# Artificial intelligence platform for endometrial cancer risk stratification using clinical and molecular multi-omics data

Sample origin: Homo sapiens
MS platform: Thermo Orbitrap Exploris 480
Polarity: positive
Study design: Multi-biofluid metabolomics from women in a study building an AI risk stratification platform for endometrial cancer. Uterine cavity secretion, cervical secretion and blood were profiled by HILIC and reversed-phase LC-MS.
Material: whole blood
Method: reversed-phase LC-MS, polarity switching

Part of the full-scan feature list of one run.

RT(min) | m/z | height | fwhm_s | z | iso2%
7.86 | 437.264 | 5.9e5 | 5 | - | -
7.86 | 339.268 | 5.2e5 | 3 | - | -
7.86 | 356.280 | 5.2e5 | 3 | - | -
7.86 | 717.555 | 4.9e5 | 5 | - | -
7.87 | 705.486 | 6.2e6 | 4 | 2 | -
7.87 | 301.141 | 3.6e6 | 6 | 1 | -
7.87 | 419.276 | 1.4e6 | 4 | - | -
7.87 | 416.336 | 1.3e6 | 7 | - | -
7.87 | 302.269 | 1.3e6 | 7 | 1 | -
7.87 | 417.337 | 9.0e5 | 4 | - | -
7.87 | 707.963 | 5.1e5 | 3 | - | -
7.87 | 209.081 | 4.8e5 | 5 | - | -
7.89 | 481.232 | 2.1e6 | 6 | 1 | -
7.89 | 440.358 | 1.9e6 | 4 | 1 | -
7.89 | 625.283 | 1.8e6 | 3 | 1 | -
7.89 | 205.086 | 1.6e6 | 5 | - | -
7.89 | 279.159 | 1.3e6 | 6 | 1 | -
7.89 | 556.280 | 1.2e6 | 7 | - | -
7.89 | 268.264 | 1.0e6 | 3 | - | -
7.89 | 500.313 | 8.7e5 | 7 | - | -
7.89 | 241.118 | 8.2e5 | 3 | - | -
7.89 | 445.313 | 7.2e5 | 4 | - | -
7.89 | 423.331 | 7.1e5 | 4 | - | -
7.89 | 329.232 | 5.7e5 | 7 | - | -
7.89 | 685.951 | 5.7e5 | 3 | - | -
7.89 | 585.476 | 5.7e5 | 5 | - | -
7.89 | 371.327 | 5.6e5 | 3 | - | -
7.90 | 716.552 | 1.2e6 | 7 | - | -
7.90 | 399.251 | 7.4e5 | 3 | - | -
7.90 | 514.290 | 6.3e5 | 6 | - | -
7.90 | 332.261 | 6.1e5 | 3 | - | -
7.90 | 275.201 | 5.4e5 | 13 | - | -
7.90 | 383.203 | 4.9e5 | 3 | - | -
7.91 | 200.201 | 4.0e6 | 3 | - | -
7.91 | 339.251 | 1.6e6 | 3 | - | -
7.91 | 466.298 | 9.8e5 | 7 | 1 | -
7.91 | 493.312 | 8.4e5 | 4 | - | -
7.91 | 452.313 | 7.4e5 | 3 | - | -
7.91 | 663.937 | 7.2e5 | 3 | 2 | -
7.91 | 366.240 | 6.0e5 | 3 | - | -
7.91 | 401.305 | 5.0e5 | 6 | - | -
7.91 | 119.120 | 4.7e5 | 19 | - | -
7.92 | 500.277 | 6.1e6 | 3 | 1 | -
7.92 | 522.259 | 2.3e6 | 3 | - | -
7.92 | 358.368 | 1.0e6 | 4 | - | -
7.92 | 401.287 | 9.1e5 | 4 | - | -
7.92 | 459.308 | 7.7e5 | 7 | - | -
7.92 | 544.241 | 7.4e5 | 3 | - | -
7.93 | 413.305 | 2.5e6 | 3 | - | -
7.93 | 395.294 | 1.6e6 | 4 | 1 | -
7.93 | 419.315 | 1.1e6 | 6 | - | -
7.93 | 429.261 | 8.3e5 | 7 | - | -
7.93 | 396.331 | 8.0e5 | 4 | - | -
7.93 | 379.305 | 6.7e5 | 3 | - | -
7.93 | 359.258 | 6.5e5 | 7 | - | -
7.93 | 501.318 | 6.1e5 | 13 | - | -
7.93 | 277.285 | 5.8e5 | 24 | - | -
7.94 | 72.081 | 5.3e6 | 6 | - | -
7.94 | 416.315 | 2.7e6 | 5 | 1 | -
7.94 | 397.310 | 1.9e6 | 5 | - | -
7.94 | 762.555 | 1.0e6 | 4 | - | -
7.94 | 641.925 | 6.7e5 | 7 | - | -
7.94 | 312.362 | 6.5e5 | 6 | - | -
7.94 | 371.258 | 6.0e5 | 3 | - | -
7.94 | 630.934 | 6.0e5 | 5 | - | -
7.94 | 415.320 | 5.6e5 | 9 | - | -
7.95 | 431.217 | 5.5e6 | 4 | 1 | -
7.95 | 935.609 | 3.4e6 | 3 | 1 | -
7.95 | 506.264 | 2.6e6 | 4 | 1 | -
7.95 | 450.298 | 2.5e6 | 3 | 1 | -
7.95 | 575.268 | 2.3e6 | 5 | 1 | -
7.95 | 985.625 | 1.2e6 | 3 | - | -
7.95 | 957.590 | 1.1e6 | 3 | - | -
7.95 | 389.268 | 8.4e5 | 7 | - | -
7.95 | 374.326 | 6.0e5 | 5 | - | -
7.95 | 479.335 | 5.7e5 | 5 | - | -
7.95 | 531.366 | 5.6e5 | 9 | - | -
7.96 | 476.277 | 5.0e6 | 6 | 1 | 7
7.96 | 718.530 | 1.5e6 | 4 | 1 | -
7.96 | 498.258 | 1.4e6 | 6 | - | -
7.96 | 506.323 | 1.1e6 | 4 | - | -
7.96 | 586.907 | 1.1e6 | 3 | 2 | -
7.96 | 961.624 | 9.0e5 | 3 | - | -
7.96 | 619.912 | 8.5e5 | 3 | - | -
7.96 | 446.323 | 8.3e5 | 3 | - | -
7.96 | 810.556 | 8.1e5 | 5 | - | -
7.96 | 835.292 | 7.3e5 | 3 | - | -
7.96 | 387.251 | 6.6e5 | 5 | - | -
7.96 | 335.279 | 6.1e5 | 3 | - | -
7.96 | 365.268 | 6.0e5 | 3 | - | -
7.96 | 221.222 | 5.2e5 | 42 | - | -
7.96 | 87.092 | 4.7e5 | 11 | - | -
7.96 | 317.209 | 4.7e5 | 6 | - | -
7.97 | 347.218 | 7.9e5 | 3 | - | -
7.97 | 660.245 | 7.7e5 | 5 | - | -
7.97 | 357.261 | 7.4e5 | 4 | - | -
7.97 | 786.599 | 5.5e5 | 14 | - | -
7.98 | 480.308 | 1.2e6 | 4 | - | -
7.98 | 766.531 | 1.1e6 | 3 | - | -
7.98 | 105.110 | 6.6e5 | 8 | - | -
7.98 | 427.320 | 4.9e5 | 7 | - | -
8.00 | 674.504 | 1.9e6 | 4 | 1 | -
8.00 | 512.334 | 1.2e6 | 4 | - | -
8.00 | 575.886 | 8.9e5 | 3 | - | -
8.00 | 335.258 | 8.0e5 | 6 | - | -
8.00 | 98.096 | 5.3e5 | 23 | - | -
8.00 | 118.128 | 5.0e5 | 5 | - | -
8.01 | 584.473 | 2.3e6 | 3 | 1 | -
8.01 | 672.525 | 1.5e6 | 12 | 1 | -
8.01 | 540.446 | 1.5e6 | 11 | - | -
8.01 | 474.357 | 1.3e6 | 3 | - | -
8.01 | 564.895 | 1.1e6 | 3 | 2 | -
8.01 | 1084.755 | 8.3e5 | 4 | - | -
8.01 | 517.389 | 7.9e5 | 3 | - | -
8.01 | 761.581 | 6.7e5 | 4 | - | -
8.01 | 645.497 | 6.1e5 | 5 | - | -
8.01 | 179.143 | 5.6e5 | 3 | - | -
8.01 | 221.154 | 5.3e5 | 3 | - | -
8.02 | 239.164 | 2.5e6 | 3 | - | -
8.02 | 442.352 | 1.9e6 | 6 | 1 | -
8.02 | 279.232 | 1.5e6 | 6 | - | -
8.02 | 277.216 | 1.5e6 | 9 | 1 | -
8.02 | 542.882 | 1.1e6 | 3 | 2 | -
8.02 | 804.551 | 1.0e6 | 23 | 1 | -
8.02 | 553.873 | 9.8e5 | 3 | - | -
8.02 | 616.176 | 8.4e5 | 23 | - | -
8.02 | 559.397 | 6.3e5 | 5 | - | -
8.02 | 557.381 | 5.7e5 | 3 | - | -
8.02 | 490.459 | 5.5e5 | 5 | - | -
8.03 | 630.478 | 2.1e6 | 5 | 1 | -
8.03 | 358.277 | 1.4e6 | 3 | - | -
8.03 | 357.201 | 1.3e6 | 3 | - | -
8.03 | 379.183 | 1.1e6 | 3 | - | -
8.03 | 341.250 | 6.6e5 | 3 | - | -
8.03 | 143.154 | 6.4e5 | 20 | - | -
8.04 | 417.336 | 2.2e6 | 3 | - | -
8.04 | 722.504 | 1.0e6 | 5 | 1 | -
8.04 | 293.211 | 1.0e6 | 3 | - | -
8.04 | 531.859 | 6.4e5 | 3 | - | -
8.04 | 330.300 | 5.0e5 | 5 | - | -
8.05 | 600.467 | 2.3e6 | 9 | 1 | -
8.05 | 644.494 | 1.9e6 | 9 | - | -
8.05 | 601.283 | 1.7e6 | 3 | - | -
8.05 | 628.499 | 1.6e6 | 7 | - | -
8.05 | 520.868 | 1.5e6 | 5 | 2 | -
8.05 | 144.138 | 1.1e6 | 39 | - | -
8.05 | 820.598 | 5.9e5 | 3 | - | -
8.05 | 861.306 | 5.3e5 | 3 | - | -
8.05 | 143.162 | 5.2e5 | 13 | - | -
8.06 | 457.232 | 5.0e6 | 5 | 1 | -
8.06 | 532.280 | 2.9e6 | 3 | - | -
8.06 | 1040.731 | 1.4e6 | 4 | 1 | -
8.06 | 585.342 | 1.0e6 | 3 | - | -
8.06 | 445.294 | 9.0e5 | 3 | - | -
8.06 | 492.308 | 7.9e5 | 4 | - | -
8.06 | 156.138 | 7.5e5 | 6 | - | -
8.06 | 133.135 | 6.4e5 | 7 | - | -
8.06 | 264.273 | 5.2e5 | 17 | - | -
8.07 | 987.640 | 6.2e6 | 4 | 1 | 17
8.07 | 586.452 | 3.6e6 | 3 | 1 | -
8.07 | 606.296 | 3.6e6 | 3 | 1 | -
8.07 | 476.313 | 3.4e6 | 6 | 1 | -
8.07 | 996.703 | 3.1e6 | 4 | 1 | -
8.07 | 556.442 | 2.5e6 | 8 | - | -
8.07 | 498.856 | 2.4e6 | 5 | 2 | -
8.07 | 1083.637 | 1.9e6 | 3 | 1 | -
8.07 | 760.580 | 1.3e6 | 8 | - | -
8.07 | 678.478 | 1.3e6 | 4 | - | -
8.07 | 675.299 | 1.2e6 | 4 | - | -
8.07 | 758.568 | 1.1e6 | 21 | 1 | -
8.07 | 509.846 | 1.0e6 | 3 | - | -
8.07 | 552.376 | 9.4e5 | 4 | - | -
8.07 | 445.331 | 8.2e5 | 11 | - | -
8.07 | 530.886 | 7.2e5 | 3 | - | -
8.07 | 367.284 | 7.0e5 | 3 | - | -
8.07 | 327.231 | 5.4e5 | 6 | - | -
8.08 | 952.676 | 4.3e6 | 5 | 1 | -
8.08 | 1038.660 | 4.1e6 | 3 | - | -
8.08 | 531.248 | 4.1e6 | 4 | 1 | -
8.08 | 550.329 | 3.9e6 | 5 | 1 | -
8.08 | 626.393 | 2.1e6 | 4 | - | -
8.08 | 101.120 | 1.9e6 | 54 | - | -
8.08 | 634.452 | 1.5e6 | 7 | - | -
8.08 | 809.588 | 1.2e6 | 20 | - | -
8.08 | 1059.639 | 1.0e6 | 3 | - | -
8.09 | 385.274 | 4.8e6 | 7 | 1 | -
8.09 | 476.842 | 2.4e6 | 4 | 2 | -
8.09 | 116.143 | 1.7e6 | 41 | - | -
8.11 | 103.095 | 1.1e6 | 38 | - | -
8.11 | 103.125 | 1.0e6 | 25 | - | -
8.11 | 114.091 | 7.3e5 | 5 | - | -
8.12 | 534.316 | 3.4e6 | 3 | - | -
8.12 | 590.426 | 1.7e6 | 3 | - | -
8.12 | 125.000 | 1.6e6 | 9 | - | -
8.12 | 504.305 | 1.5e6 | 3 | - | -
8.12 | 716.552 | 1.1e6 | 7 | - | -
8.12 | 131.118 | 9.4e5 | 54 | - | -
8.13 | 502.328 | 6.4e6 | 3 | - | -
8.13 | 454.829 | 2.5e6 | 4 | - | -
8.13 | 1002.661 | 1.2e6 | 4 | - | -
8.13 | 159.149 | 1.2e6 | 5 | - | -
8.13 | 98.984 | 1.0e6 | 5 | - | -
8.14 | 450.357 | 5.7e6 | 5 | 1 | -
8.14 | 1045.624 | 1.2e6 | 4 | - | -
8.14 | 145.133 | 1.1e6 | 61 | - | -
8.15 | 441.330 | 4.5e6 | 5 | 2 | -
8.15 | 498.399 | 3.9e6 | 4 | 1 | -
8.15 | 508.282 | 2.6e6 | 3 | - | -
8.15 | 93.037 | 2.3e6 | 72 | - | -
8.15 | 746.562 | 2.2e6 | 13 | - | -
8.15 | 1055.669 | 2.1e6 | 3 | - | -
8.15 | 159.157 | 1.7e6 | 52 | - | -
8.15 | 433.317 | 1.3e6 | 3 | - | -
8.15 | 258.110 | 1.1e6 | 5 | - | -
8.16 | 548.275 | 5.5e6 | 4 | 1 | -
8.16 | 582.295 | 4.6e6 | 4 | - | -
8.16 | 120.853 | 4.1e6 | 3 | - | -
8.16 | 1069.625 | 3.7e6 | 3 | - | -
8.16 | 1109.654 | 3.7e6 | 4 | 1 | -
8.16 | 675.471 | 2.5e6 | 3 | - | -
8.16 | 468.389 | 2.3e6 | 11 | - | -
8.16 | 572.335 | 2.1e6 | 3 | - | -
8.16 | 452.276 | 1.8e6 | 3 | - | -
8.16 | 136.086 | 1.5e6 | 3 | - | -
8.16 | 130.159 | 1.1e6 | 5 | - | -
8.17 | 507.248 | 5.9e6 | 4 | 1 | -
8.17 | 419.316 | 4.6e6 | 3 | - | -
8.17 | 784.572 | 3.6e6 | 2 | - | -
8.17 | 258.243 | 1.3e6 | 3 | - | -
8.17 | 157.170 | 1.3e6 | 26 | - | -
8.17 | 790.588 | 1.2e6 | 5 | - | -
8.17 | 546.401 | 1.2e6 | 3 | - | -
8.18 | 346.331 | 4.9e6 | 5 | 1 | -
8.18 | 454.374 | 4.1e6 | 3 | - | -
8.18 | 1085.654 | 3.3e6 | 5 | 1 | -
8.18 | 454.328 | 2.4e6 | 3 | - | -
8.18 | 808.584 | 2.3e6 | 21 | - | -
8.18 | 117.139 | 1.4e6 | 21 | - | -
8.18 | 825.553 | 1.2e6 | 3 | - | -
8.19 | 118.187 | 2.6e6 | 5 | - | -
8.19 | 118.298 | 1.6e6 | 4 | - | -
8.21 | 578.392 | 6.4e6 | 6 | 1 | -
8.21 | 623.438 | 2.5e6 | 4 | - | -
8.22 | 115.743 | 3.6e6 | 3 | - | -
8.22 | 781.528 | 3.2e6 | 4 | - | -
8.22 | 130.086 | 3.1e6 | 5 | - | -
8.22 | 73.076 | 2.0e6 | 20 | - | -
8.23 | 658.509 | 4.0e6 | 9 | 1 | -
8.23 | 264.269 | 2.9e6 | 7 | - | -
8.23 | 753.476 | 2.0e6 | 3 | - | -
8.24 | 919.673 | 5.3e6 | 3 | - | -
8.24 | 737.503 | 4.4e6 | 3 | - | -
8.24 | 380.256 | 3.5e6 | 6 | - | -
8.24 | 410.348 | 2.0e6 | 3 | - | -
8.24 | 424.362 | 1.6e6 | 13 | - | -
8.25 | 1021.626 | 5.2e6 | 3 | 1 | 27
8.25 | 361.274 | 4.3e6 | 5 | - | -
8.25 | 702.535 | 2.8e6 | 8 | 1 | -
8.25 | 114.128 | 1.6e6 | 30 | - | -
8.25 | 464.314 | 1.3e6 | 5 | - | -
8.26 | 524.275 | 5.5e6 | 3 | - | -
8.26 | 263.270 | 3.8e6 | 16 | - | -
8.26 | 341.267 | 9.7e5 | 5 | - | -
8.27 | 235.238 | 5.2e6 | 76 | - | -
8.27 | 693.476 | 3.2e6 | 3 | 1 | -
8.27 | 447.347 | 2.0e6 | 3 | - | -
8.28 | 614.483 | 5.6e6 | 7 | 1 | -
8.28 | 997.625 | 4.2e6 | 3 | 1 | -
8.28 | 979.577 | 2.0e6 | 3 | - | -
8.28 | 349.295 | 1.1e6 | 3 | - | -
8.28 | 130.159 | 1.1e6 | 5 | - | -
8.28 | 140.105 | 7.7e5 | 7 | - | -
8.28 | 567.325 | 7.7e5 | 5 | - | -
8.28 | 507.367 | 6.9e5 | 5 | - | -
8.28 | 144.175 | 6.9e5 | 5 | - | -
8.28 | 371.276 | 6.8e5 | 3 | - | -
8.29 | 977.559 | 1.8e6 | 3 | - | -
8.29 | 80.050 | 1.4e6 | 13 | - | -
8.29 | 1019.608 | 1.4e6 | 4 | - | -
8.30 | 457.233 | 3.9e6 | 4 | 1 | -
8.30 | 480.345 | 3.5e6 | 5 | 1 | -
8.30 | 306.279 | 3.5e6 | 3 | - | -
8.30 | 627.468 | 2.0e6 | 4 | - | -
8.30 | 71.611 | 1.9e6 | 3 | - | -
8.30 | 516.248 | 1.8e6 | 3 | - | -
8.30 | 685.520 | 1.6e6 | 3 | - | -
8.30 | 665.423 | 1.5e6 | 3 | - | -
8.30 | 83.086 | 9.2e5 | 12 | - | -
8.30 | 279.232 | 9.1e5 | 13 | - | -
8.30 | 516.305 | 7.6e5 | 5 | - | -
8.30 | 551.394 | 6.9e5 | 4 | - | -
8.30 | 115.123 | 5.4e5 | 5 | - | -
8.32 | 72.081 | 6.6e6 | 17 | - | -
8.32 | 76.076 | 6.1e6 | 42 | - | -
8.32 | 649.449 | 5.5e6 | 4 | 1 | -
8.32 | 783.572 | 5.3e6 | 8 | - | -
8.32 | 808.584 | 4.7e6 | 8 | - | -
8.32 | 522.256 | 2.2e6 | 5 | 1 | -
8.32 | 476.374 | 1.7e6 | 3 | - | -
8.32 | 550.290 | 1.5e6 | 3 | - | -
8.32 | 389.268 | 1.5e6 | 5 | - | -
8.32 | 407.279 | 1.3e6 | 3 | - | -
8.32 | 288.290 | 1.3e6 | 13 | - | -
8.32 | 575.413 | 1.2e6 | 6 | - | -
8.32 | 117.139 | 1.1e6 | 11 | - | -
8.32 | 818.605 | 1.1e6 | 6 | - | -
8.32 | 130.123 | 9.8e5 | 7 | - | -
8.32 | 785.584 | 8.3e5 | 5 | - | -
8.32 | 319.284 | 7.4e5 | 3 | - | -
8.32 | 332.316 | 6.0e5 | 4 | - | -
8.33 | 100.112 | 4.9e6 | 48 | - | -
8.33 | 804.550 | 1.4e6 | 5 | - | -
8.33 | 1027.671 | 1.1e6 | 3 | 1 | -
8.33 | 741.514 | 1.1e6 | 3 | - | -
8.33 | 616.176 | 9.3e5 | 5 | - | -
8.33 | 98.097 | 6.5e5 | 6 | - | -
8.33 | 268.999 | 6.0e5 | 5 | - | -
8.33 | 223.169 | 5.9e5 | 3 | - | -
8.33 | 538.350 | 5.5e5 | 4 | - | -
8.34 | 90.091 | 5.9e6 | 17 | - | -
8.34 | 530.321 | 5.5e6 | 4 | 1 | -
8.34 | 484.320 | 2.7e6 | 4 | - | -
8.34 | 463.342 | 2.1e6 | 10 | - | -
8.34 | 485.323 | 1.5e6 | 4 | - | -
8.34 | 346.009 | 1.1e6 | 7 | - | -
8.34 | 759.572 | 1.0e6 | 6 | - | -
8.34 | 249.185 | 8.4e5 | 4 | - | -
8.34 | 834.604 | 7.8e5 | 5 | - | -
8.34 | 156.138 | 6.3e5 | 6 | - | -
8.35 | 526.431 | 6.8e6 | 9 | 1 | -
8.35 | 583.441 | 3.2e6 | 4 | 1 | -
8.35 | 445.331 | 1.6e6 | 5 | - | -
8.35 | 810.593 | 1.2e6 | 5 | - | -
8.35 | 719.502 | 1.1e6 | 3 | 2 | -
8.35 | 419.316 | 1.1e6 | 6 | - | -
8.35 | 509.405 | 1.0e6 | 4 | - | -
8.35 | 440.330 | 9.7e5 | 3 | - | -
8.35 | 641.494 | 9.7e5 | 3 | - | -
8.35 | 367.284 | 9.1e5 | 3 | - | -
8.35 | 437.326 | 9.0e5 | 5 | - | -
8.35 | 277.216 | 8.1e5 | 6 | - | -
8.35 | 505.350 | 7.7e5 | 3 | - | -
8.35 | 149.023 | 7.2e5 | 5 | - | -
8.35 | 403.320 | 6.5e5 | 3 | - | -
8.35 | 302.020 | 6.5e5 | 4 | - | -
8.35 | 414.300 | 5.5e5 | 5 | - | -
8.35 | 86.953 | 4.7e5 | 5 | - | -
8.35 | 471.248 | 4.7e5 | 3 | - | -
8.36 | 592.337 | 3.4e6 | 3 | - | -
8.36 | 509.264 | 3.1e6 | 3 | - | -
8.36 | 531.387 | 1.3e6 | 11 | - | -
8.36 | 461.325 | 1.2e6 | 5 | - | -
8.36 | 806.566 | 8.9e5 | 7 | - | -
8.36 | 786.600 | 8.6e5 | 8 | - | -
8.37 | 528.345 | 2.5e6 | 5 | - | -
8.38 | 1065.688 | 6.6e6 | 4 | 1 | 21
8.38 | 539.415 | 4.9e6 | 4 | 1 | -
8.38 | 1063.671 | 2.5e6 | 3 | - | -
8.38 | 487.360 | 2.0e6 | 9 | - | -
8.38 | 465.378 | 1.9e6 | 8 | - | -
8.38 | 1003.671 | 1.7e6 | 5 | 1 | -
8.38 | 157.170 | 1.4e6 | 14 | - | -
8.38 | 697.489 | 1.4e6 | 3 | - | -
8.38 | 103.086 | 1.1e6 | 15 | - | -
8.39 | 577.371 | 2.4e6 | 3 | - | -
8.39 | 98.984 | 2.2e6 | 4 | - | -
8.39 | 921.690 | 2.1e6 | 3 | - | -
8.39 | 115.744 | 1.6e6 | 3 | - | -
8.39 | 147.157 | 1.6e6 | 46 | - | -
8.39 | 103.095 | 1.4e6 | 12 | - | -
8.39 | 675.979 | 1.2e6 | 3 | - | -
8.39 | 131.118 | 1.1e6 | 13 | - | -
8.39 | 304.285 | 9.9e5 | 11 | - | -
8.39 | 119.120 | 8.6e5 | 6 | - | -
8.40 | 110.298 | 5.6e6 | 3 | - | -
8.40 | 627.470 | 4.7e6 | 5 | - | -
8.40 | 125.000 | 4.7e6 | 5 | - | -
8.40 | 226.120 | 2.4e6 | 4 | - | -
8.40 | 497.391 | 2.1e6 | 4 | - | -
8.40 | 555.396 | 1.6e6 | 5 | - | -
8.40 | 101.107 | 1.4e6 | 11 | - | -
8.40 | 75.063 | 1.2e6 | 8 | - | -
8.40 | 540.445 | 9.5e5 | 9 | - | -
8.42 | 460.251 | 1.2e6 | 5 | - | -
8.43 | 631.450 | 3.1e6 | 3 | 2 | -
8.43 | 553.442 | 1.4e6 | 3 | - | -
8.44 | 249.254 | 6.2e6 | 75 | - | -
8.44 | 506.360 | 5.8e6 | 4 | 1 | -
8.44 | 443.334 | 2.8e6 | 5 | - | -
8.44 | 760.579 | 1.6e6 | 3 | - | -
8.44 | 628.500 | 1.4e6 | 6 | - | -
8.44 | 200.164 | 9.9e5 | 8 | - | -
8.45 | 438.379 | 4.0e6 | 7 | 1 | -
8.45 | 809.588 | 3.2e6 | 5 | 1 | -
8.45 | 421.352 | 2.7e6 | 7 | - | -
8.45 | 447.346 | 2.3e6 | 3 | - | -
8.45 | 534.354 | 1.8e6 | 3 | - | -
8.45 | 445.331 | 1.7e6 | 3 | - | -
8.45 | 103.125 | 1.0e6 | 14 | - | -
8.45 | 790.586 | 9.5e5 | 7 | - | -
